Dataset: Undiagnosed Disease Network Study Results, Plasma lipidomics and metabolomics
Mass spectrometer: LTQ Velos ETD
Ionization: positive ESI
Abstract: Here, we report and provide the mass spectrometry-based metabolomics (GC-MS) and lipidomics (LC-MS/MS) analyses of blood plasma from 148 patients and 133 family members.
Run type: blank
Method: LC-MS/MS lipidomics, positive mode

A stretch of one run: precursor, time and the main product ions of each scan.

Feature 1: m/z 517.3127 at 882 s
S >25%: 387.1491 / 457.1825 / 459.2301 / 499.3685 / 500.2990 | M 5-25%: 311.2600 / 429.2726 / 443.2996 / 481.2317 / 482.2960

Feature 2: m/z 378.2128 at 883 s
S >25%: 97.0850 / 99.1124 / 111.1066 / 113.0690 / 115.1523 / 141.0735 / 157.1815 / 248.1665 / 360.1877 / 361.2322

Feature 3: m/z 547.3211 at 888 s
S >25%: 417.2157 / 529.3789 / 530.3039 | M 5-25%: 415.1920 / 459.3695 / 487.3152 / 489.2847 / 501.4510 / 511.3766 / 528.5428

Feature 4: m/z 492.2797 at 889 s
S >25%: 362.2934 / 432.2203 / 447.3342 / 457.3173 / 473.4908 / 474.4170 / 475.3158 | M 5-25%: 123.1341 / 157.1186 / 456.4178

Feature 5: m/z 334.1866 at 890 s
S >25%: 113.1529 / 115.1197 / 316.2544 / 317.2113 | M 5-25%: 97.1332 / 99.0535 / 149.1414 / 167.1227 / 169.1722 / 299.2246

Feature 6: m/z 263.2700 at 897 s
S >25%: 132.1338 | M 5-25%: 245.1664 | W <5%: 146.1511

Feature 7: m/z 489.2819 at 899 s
S >25%: 471.2790 / 472.2292 / 480.7727 | M 5-25%: 317.1400 / 328.2844 / 359.1371 / 377.1301 / 429.2644 / 431.2336 / 453.3167

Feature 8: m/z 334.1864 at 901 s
S >25%: 97.1310 / 99.0843 / 101.0791 / 115.1415 / 149.1449 / 171.2021 / 274.2140 / 299.2623 / 316.1801 / 317.1724

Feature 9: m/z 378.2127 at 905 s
S >25%: 99.1150 / 101.0949 / 113.0488 / 115.0623 / 123.0262 / 157.1726 / 248.1588 / 318.1413 / 360.2512 / 361.2684

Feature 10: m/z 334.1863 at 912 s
S >25%: 97.1119 / 101.0245 / 115.0882 / 316.1986 / 317.1939 | M 5-25%: 111.0469 / 123.1158 / 149.0855 / 157.1934 / 169.1492

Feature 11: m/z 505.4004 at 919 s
S >25%: 487.3790 / 505.3944 | M 5-25%: 445.5266 / 447.2463 / 470.2784 / 488.3885 / 496.7649 | W <5%: 459.4212 / 461.2858 / 469.4352

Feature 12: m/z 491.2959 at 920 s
S >25%: 447.2748 / 475.2391 | M 5-25%: 113.0995 / 157.0555 / 362.1354 / 432.3514 / 457.3399 / 473.5286 / 474.3675 | W <5%: 123.1329

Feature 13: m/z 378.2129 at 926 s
S >25%: 97.0668 / 99.0221 / 101.1333 / 113.1414 / 115.1333 / 141.0852 / 157.1370 / 248.1581 / 360.2478 / 361.1826

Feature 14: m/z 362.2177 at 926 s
S >25%: 99.0611 / 344.2759 / 345.2534 | M 5-25%: 97.0339 / 101.0469 / 111.1379 / 113.0155 / 123.1188 / 157.1272 / 181.1676

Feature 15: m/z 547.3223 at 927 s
S >25%: 417.2459 / 528.6714 / 529.4635 / 530.3797 | M 5-25%: 459.3331 / 487.4581 / 489.3322 / 503.2749 / 511.3885 / 512.3181

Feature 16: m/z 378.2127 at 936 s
S >25%: 97.0641 / 99.0564 / 113.1455 / 115.1399 / 122.9687 / 141.1267 / 156.9958 / 248.2219 / 360.2592 / 361.1719

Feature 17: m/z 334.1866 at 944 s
S >25%: 109.0984 / 123.1313 / 149.0975 / 299.1803 / 316.2555 / 317.1949 | M 5-25%: 101.1278 / 111.1297 / 115.0969 / 171.1172

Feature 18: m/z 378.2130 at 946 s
S >25%: 97.0572 / 99.0185 / 101.1335 / 113.1105 / 123.1221 / 141.1032 / 157.1112 / 248.0799 / 360.2710 / 361.1559

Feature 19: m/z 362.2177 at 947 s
S >25%: 344.3371 / 345.1733 / 362.2138 | M 5-25%: 99.0288 / 101.0718 / 113.0752 / 115.1572 / 157.1293 / 302.1148 / 327.3012

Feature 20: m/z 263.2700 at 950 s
S >25%: 132.1119 | M 5-25%: 245.1909 | W <5%: 205.0425 / 217.1958

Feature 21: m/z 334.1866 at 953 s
S >25%: 101.1302 / 157.1350 / 316.2872 / 317.1223 | M 5-25%: 113.0883 / 115.0141 / 149.0940 / 169.1432 / 298.2993 / 299.2157

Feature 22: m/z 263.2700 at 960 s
S >25%: 132.1681 | M 5-25%: 245.1676 | W <5%: 146.1473 / 217.1825

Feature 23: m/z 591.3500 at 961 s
S >25%: 461.3450 / 531.2765 / 533.3174 / 573.3514 / 574.3685 | M 5-25%: 309.2562 / 517.3056 / 555.4489 / 556.3480 / 582.6768

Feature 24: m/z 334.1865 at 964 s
S >25%: 99.0800 / 113.1292 / 171.1344 / 316.2342 / 317.1973 | M 5-25%: 97.1023 / 157.1066 / 169.0322 / 274.1937 / 299.1721

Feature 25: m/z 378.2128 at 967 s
S >25%: 97.0848 / 99.0723 / 111.1189 / 113.0757 / 115.1515 / 157.1456 / 248.1215 / 360.3279 / 361.2582 | M 5-25%: 101.1266

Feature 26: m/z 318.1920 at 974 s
S >25%: 157.0677 / 301.1563 | M 5-25%: 97.1128 / 99.0499 / 113.0823 / 115.0661 / 169.1582 / 243.2093 / 283.1399 / 300.1493

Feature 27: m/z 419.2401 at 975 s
S >25%: 127.1172 / 275.1100 / 293.1826 / 401.2562 / 402.2885 | M 5-25%: 149.0287 / 331.2876 / 359.3181 / 363.2705 / 383.1906

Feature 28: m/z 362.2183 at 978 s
S >25%: 344.3452 / 345.2158 | M 5-25%: 97.0514 / 99.0612 / 101.0952 / 113.1218 / 115.1190 / 157.0254 / 215.1124 / 327.3146

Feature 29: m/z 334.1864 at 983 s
S >25%: 149.1167 / 171.1305 / 316.1935 / 317.2227 | M 5-25%: 99.0215 / 115.0823 / 157.0540 / 274.3171 / 276.1913 / 299.2338

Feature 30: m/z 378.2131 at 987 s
S >25%: 99.1275 / 101.0886 / 111.1321 / 113.1060 / 115.1472 / 157.2050 / 248.1609 / 343.1901 / 360.2979 / 361.1642

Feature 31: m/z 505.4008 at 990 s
S >25%: 487.4034 / 505.4017 | M 5-25%: 417.3279 / 445.3334 / 447.3515 / 469.4933 / 488.4040 / 497.1024 | W <5%: 405.3206 / 470.4276

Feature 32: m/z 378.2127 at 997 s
S >25%: 99.1159 / 113.1433 / 115.1406 / 157.1820 / 248.1164 / 360.1694 / 361.2950 | M 5-25%: 97.1253 / 111.1091 / 123.1330

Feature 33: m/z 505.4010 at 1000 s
S >25%: 445.3081 / 487.3510 / 488.2516 | M 5-25%: 375.2920 / 417.1702 / 443.4415 / 447.2760 / 459.3778 / 469.4940 / 470.3450

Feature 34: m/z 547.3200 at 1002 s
S >25%: 529.4340 / 530.3293 | M 5-25%: 417.2914 / 459.4254 / 487.3341 / 489.3009 / 503.4492 / 511.4281 / 512.3572 / 528.5943

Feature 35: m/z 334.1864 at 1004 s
S >25%: 97.0649 / 99.0440 / 101.0597 / 109.0640 / 113.0598 / 115.0755 / 123.0807 / 131.0703 / 215.1278 / 316.1944

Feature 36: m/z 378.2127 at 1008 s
S >25%: 97.0504 / 101.0771 / 111.1273 / 113.1343 / 115.1449 / 141.1474 / 157.0536 / 248.2762 / 360.3000 / 361.2138

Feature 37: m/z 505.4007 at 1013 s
S >25%: 487.3578 / 488.2846 | M 5-25%: 375.3029 / 405.4272 / 417.4290 / 445.3372 / 447.3110 / 461.3315 / 469.3778 / 497.1249

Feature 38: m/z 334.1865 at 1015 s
S >25%: 101.0625 / 149.0279 / 171.0825 / 316.1902 / 317.1136 | M 5-25%: 99.1348 / 109.1089 / 115.1295 / 169.0743 / 274.1884

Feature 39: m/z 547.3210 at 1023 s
S >25%: 289.1773 / 361.1541 / 379.2592 / 487.2050 / 529.4482 / 530.3881 | M 5-25%: 417.3505 / 459.2911 / 489.3539 / 528.5172

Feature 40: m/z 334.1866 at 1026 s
S >25%: 101.0769 / 115.1451 / 169.1588 / 171.1634 / 316.3164 / 317.2130 | M 5-25%: 157.1392 / 215.1945 / 274.2442 / 299.1715

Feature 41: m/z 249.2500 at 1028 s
S >25%: 118.1252 / 132.1521 | M 5-25%: 231.1555 | W <5%: 161.1606 / 187.1564 / 189.2013 / 191.1785 / 203.1348 / 207.0915 / 213.1533

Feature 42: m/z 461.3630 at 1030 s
S >25%: 85.0937 / 99.0975 / 141.1172 / 155.1120 / 289.1479 / 303.1497 / 307.1662 / 443.3094 | M 5-25%: 321.2468 / 444.2957

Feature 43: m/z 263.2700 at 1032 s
S >25%: 132.1237 | M 5-25%: 245.1826

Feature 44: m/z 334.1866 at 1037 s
S >25%: 97.0561 / 101.1288 / 115.0718 / 299.1357 / 316.1713 / 317.1361 | M 5-25%: 113.1312 / 123.0974 / 149.0688 / 169.1288

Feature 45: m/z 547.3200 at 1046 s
S >25%: 529.4572 / 547.3234 | M 5-25%: 379.2446 / 417.2622 / 487.2822 / 489.3423 / 528.7538 / 530.3207 | W <5%: 361.0542 / 503.3181

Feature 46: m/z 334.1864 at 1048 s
S >25%: 97.0773 / 157.1344 / 171.0772 / 316.2741 / 317.1854 | M 5-25%: 113.1008 / 115.0861 / 149.1493 / 167.0731 / 169.1347

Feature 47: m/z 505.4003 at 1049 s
S >25%: 487.4079 / 505.3941 | M 5-25%: 405.3156 / 417.2816 / 445.4342 / 447.2619 / 469.3462 / 488.4561 / 496.9143 | W <5%: 459.3667

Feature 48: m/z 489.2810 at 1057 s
S >25%: 471.2586 / 472.3245 / 480.7969 | M 5-25%: 317.1566 / 359.1408 / 377.0597 / 401.3997 / 429.1224 / 431.2496 / 453.3836

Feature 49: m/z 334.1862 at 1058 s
S >25%: 101.0932 / 149.0973 / 169.0961 / 316.3340 / 317.2700 | M 5-25%: 113.1297 / 115.1505 / 157.1458 / 171.1650 / 215.1908

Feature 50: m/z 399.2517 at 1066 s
S >25%: 299.1306 | M 5-25%: 199.0629 / 381.2321 | W <5%: 255.1769 / 299.7321

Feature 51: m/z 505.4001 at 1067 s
S >25%: 487.3945 / 488.2528 | M 5-25%: 391.3033 / 417.2770 / 445.2957 / 447.2629 / 459.2574 / 461.3470 / 469.4401 / 470.3725

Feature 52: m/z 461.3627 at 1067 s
S >25%: 85.1214 / 141.1024 / 155.1110 / 289.0847 / 303.1179 / 307.1809 / 443.3287 / 461.3560 | M 5-25%: 321.2224 / 444.3031

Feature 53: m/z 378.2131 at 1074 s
S >25%: 97.1353 / 99.0391 / 101.1329 / 113.0950 / 115.1196 / 123.0292 / 141.1124 / 157.0733 / 360.1932 / 361.2813

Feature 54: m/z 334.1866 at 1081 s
S >25%: 316.2395 / 317.1792 | M 5-25%: 101.1369 / 109.1147 / 113.1400 / 157.0778 / 169.1028 / 215.2111 / 274.2726 / 299.1980

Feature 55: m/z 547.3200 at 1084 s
S >25%: 529.4326 / 530.3194 | M 5-25%: 417.2689 / 459.2907 / 487.2665 / 489.3395 / 501.4479 / 503.2763 / 511.3743 / 538.3915

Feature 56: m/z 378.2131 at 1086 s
S >25%: 97.1049 / 99.0348 / 113.0525 / 115.1217 / 141.1512 / 157.0097 / 248.0901 / 318.2227 / 360.1695 / 361.1772

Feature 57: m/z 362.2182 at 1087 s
S >25%: 344.2477 / 345.1583 | M 5-25%: 101.0782 / 113.0796 / 115.1570 / 123.0664 / 141.0956 / 157.1323 / 232.1839 / 295.2228

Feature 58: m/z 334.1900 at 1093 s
S >25%: 97.0664 / 115.0855 / 171.0724 / 316.2517 / 317.1577 | M 5-25%: 113.1206 / 123.1505 / 149.0762 / 169.1475 / 215.2550

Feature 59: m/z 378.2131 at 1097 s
S >25%: 360.2549 / 361.1408 / 378.2120 | M 5-25%: 97.0914 / 99.0968 / 111.1400 / 113.1114 / 123.1236 / 141.1520 / 157.1435

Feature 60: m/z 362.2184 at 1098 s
S >25%: 344.1097 / 345.2241 | M 5-25%: 97.1326 / 99.0943 / 101.0741 / 113.0836 / 123.1653 / 157.0128 / 302.1479 / 327.2053
